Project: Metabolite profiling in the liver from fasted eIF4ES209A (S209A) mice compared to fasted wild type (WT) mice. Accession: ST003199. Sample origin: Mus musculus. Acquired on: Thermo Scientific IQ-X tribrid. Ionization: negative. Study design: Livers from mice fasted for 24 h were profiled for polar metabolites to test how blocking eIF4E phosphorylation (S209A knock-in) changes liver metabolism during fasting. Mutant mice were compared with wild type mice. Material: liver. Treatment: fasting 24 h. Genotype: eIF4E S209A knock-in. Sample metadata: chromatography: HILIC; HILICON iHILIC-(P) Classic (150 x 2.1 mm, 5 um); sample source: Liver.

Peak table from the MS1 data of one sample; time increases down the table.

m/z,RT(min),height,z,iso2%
196.867,7.14,2.0e4,-,-
127.000,7.14,1.9e4,-,-
107.934,7.14,1.7e4,-,-
812.089,7.14,1.7e4,1,-
443.126,7.14,1.6e4,-,-
207.865,7.14,1.5e4,-,-
310.733,7.14,1.4e4,-,-
303.765,7.16,3.9e4,-,-
250.020,7.16,3.4e4,-,-
554.170,7.16,3.1e4,-,-
304.140,7.16,2.6e4,-,-
305.763,7.16,2.2e4,-,-
194.869,7.16,2.2e4,-,-
304.071,7.19,1.4e5,-,-
223.798,7.19,6.0e4,-,-
225.796,7.19,3.1e4,-,-
158.535,7.19,2.4e4,-,-
315.639,7.19,2.4e4,-,-
661.104,7.21,2.1e5,1,21
318.077,7.21,2.0e5,1,-
253.057,7.21,1.8e5,1,-
193.035,7.21,1.2e5,1,-
271.004,7.21,1.1e5,-,-
786.119,7.21,8.8e4,1,32
911.133,7.21,5.1e4,-,-
254.034,7.21,2.2e4,-,-
536.090,7.21,2.2e4,-,-
286.978,7.21,1.8e4,-,-
196.029,7.23,6.8e4,-,-
233.030,7.23,4.2e4,-,-
342.133,7.23,2.9e4,-,-
823.157,7.23,2.0e4,-,-
454.193,7.23,1.8e4,-,-
239.115,7.23,1.8e4,-,-
347.075,7.23,1.7e4,-,-
307.067,7.23,1.4e4,-,-
573.128,7.26,1.4e5,1,11
241.012,7.26,6.7e4,-,-
205.072,7.26,5.7e4,-,-
320.066,7.26,4.1e4,-,-
433.057,7.26,2.9e4,-,-
348.167,7.26,2.4e4,-,-
206.010,7.26,1.8e4,-,-
274.177,7.26,1.7e4,-,-
269.088,7.26,1.5e4,-,-
217.083,7.28,2.1e5,1,5
130.051,7.28,1.7e5,-,-
808.119,7.28,1.3e5,1,12
83.014,7.28,1.2e5,-,-
246.081,7.28,9.7e4,1,-
125.024,7.28,9.7e4,-,-
222.062,7.28,8.4e4,1,20
76.970,7.28,7.5e4,-,-
346.126,7.28,6.6e4,-,-
399.095,7.28,5.8e4,-,-
286.041,7.28,3.8e4,-,-
107.035,7.28,3.5e4,-,-
248.096,7.28,3.4e4,-,-
250.093,7.28,3.3e4,-,-
218.011,7.28,3.1e4,-,-
277.033,7.28,2.9e4,-,-
95.980,7.28,2.4e4,-,-
259.094,7.28,1.8e4,-,-
285.022,7.28,1.8e4,-,-
125.061,7.28,1.7e4,-,-
81.035,7.28,1.6e4,-,-
141.017,7.28,1.4e4,-,-
96.977,7.28,1.4e4,-,-
243.028,7.31,1.0e5,-,-
149.046,7.31,7.6e4,-,-
414.119,7.31,5.6e4,-,-
97.029,7.31,5.3e4,-,-
359.120,7.31,2.2e4,-,-
407.096,7.31,1.9e4,-,-
382.104,7.31,1.8e4,-,-
268.104,7.33,1.6e5,1,-
195.064,7.33,7.4e4,-,-
383.101,7.33,6.3e4,-,-
72.993,7.33,4.0e4,-,-
302.037,7.33,3.9e4,-,-
116.929,7.33,3.7e4,-,-
518.100,7.33,2.8e4,-,-
334.072,7.33,2.6e4,-,-
640.164,7.33,2.4e4,-,-
278.981,7.33,2.1e4,-,-
71.015,7.33,1.9e4,-,-
195.070,7.33,1.9e4,-,-
402.098,7.33,1.9e4,-,-
171.066,7.33,1.7e4,-,-
252.055,7.33,1.6e4,-,-
329.064,7.33,1.5e4,-,-
817.537,7.33,1.4e4,-,-
88.988,7.36,1.1e5,-,-
231.099,7.36,9.6e4,-,-
150.023,7.36,8.3e4,-,-
294.022,7.36,5.5e4,-,-
582.184,7.36,5.2e4,-,-
686.258,7.36,4.3e4,-,-
143.083,7.36,3.7e4,-,-
744.237,7.36,3.7e4,-,-
